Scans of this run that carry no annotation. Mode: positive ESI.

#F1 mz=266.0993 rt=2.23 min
43.018 = 4
45.036 = 2
59.048 = 2
71.049 = 2
73.030 = 4
74.039 = 2
85.012 = 2
87.049 = 2
94.044 = 2
105.005 = 2
111.037 = 2
112.019 = 2
115.083 = 2
119.038 = 4
122.062 = 2
131.041 = 4
136.062 = 100
137.069 = 4

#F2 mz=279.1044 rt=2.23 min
57.070 = 21
121.032 = 2
149.027 = 100
201.054 = 9
279.104 = 9

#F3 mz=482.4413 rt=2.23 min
57.071 = 16
60.082 = 11
85.033 = 21
89.061 = 11
137.835 = 5
149.027 = 28
163.146 = 5
201.056 = 11
219.061 = 5
269.171 = 5
279.116 = 11
283.209 = 11
309.222 = 5
310.315 = 5
311.227 = 5
320.805 = 5
321.321 = 5
482.435 = 100

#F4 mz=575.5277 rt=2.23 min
67.055 = 2
69.073 = 2
81.070 = 7
83.087 = 6
93.069 = 3
95.086 = 7
97.102 = 4
107.089 = 2
109.106 = 3
111.124 = 2
121.101 = 2
123.119 = 2
135.121 = 8
149.135 = 3
237.235 = 4
265.261 = 6
482.441 = 3
575.532 = 100

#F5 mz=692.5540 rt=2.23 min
184.081 = 100
551.520 = 2
692.558 = 44

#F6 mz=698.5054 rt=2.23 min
184.079 = 100
551.516 = 5
639.435 = 2
692.558 = 88
698.503 = 9

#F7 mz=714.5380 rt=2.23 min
573.511 = 100
655.455 = 3
714.543 = 11

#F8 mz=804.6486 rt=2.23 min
125.005 = 3
166.959 = 3
184.083 = 73
185.082 = 8
314.286 = 3
322.660 = 3
340.306 = 3
368.096 = 3
450.320 = 5
650.542 = 8
663.554 = 5
706.575 = 5
731.571 = 5
745.499 = 8
749.592 = 28
774.599 = 5
786.662 = 5
804.639 = 100

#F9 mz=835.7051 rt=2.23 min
184.081 = 100
185.091 = 3
804.655 = 6
835.705 = 37

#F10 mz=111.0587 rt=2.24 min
54.035 = 10
55.046 = 6
56.051 = 4
81.046 = 65
82.055 = 100
83.064 = 27
111.057 = 7

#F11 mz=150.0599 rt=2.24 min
41.041 = 19
45.034 = 19
53.038 = 28
54.050 = 9
61.013 = 19
65.039 = 19
66.042 = 19
67.056 = 100
77.042 = 19
78.033 = 19
79.056 = 19
81.046 = 19
82.055 = 28
83.063 = 19
94.067 = 57
106.069 = 19
107.074 = 19
117.062 = 19

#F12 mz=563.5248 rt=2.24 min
71.083 = 12
83.091 = 12
97.102 = 24
111.121 = 12
132.952 = 12
133.085 = 12
203.757 = 12
233.271 = 12
345.715 = 10
347.785 = 10
347.913 = 10
475.070 = 12
493.031 = 12
509.156 = 12
510.524 = 12
522.206 = 12
561.701 = 12
563.522 = 100

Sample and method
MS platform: ABI Sciex 6600 TripleTOF
Run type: pooled QC
Sample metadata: sample source: MCF-7 cell; material: Breast cancer cells; chromatography: Reversed phase; ACQUITY UPLC BEH Amide (100 x 2.1mm,1.7um); treatment: quality control
Title: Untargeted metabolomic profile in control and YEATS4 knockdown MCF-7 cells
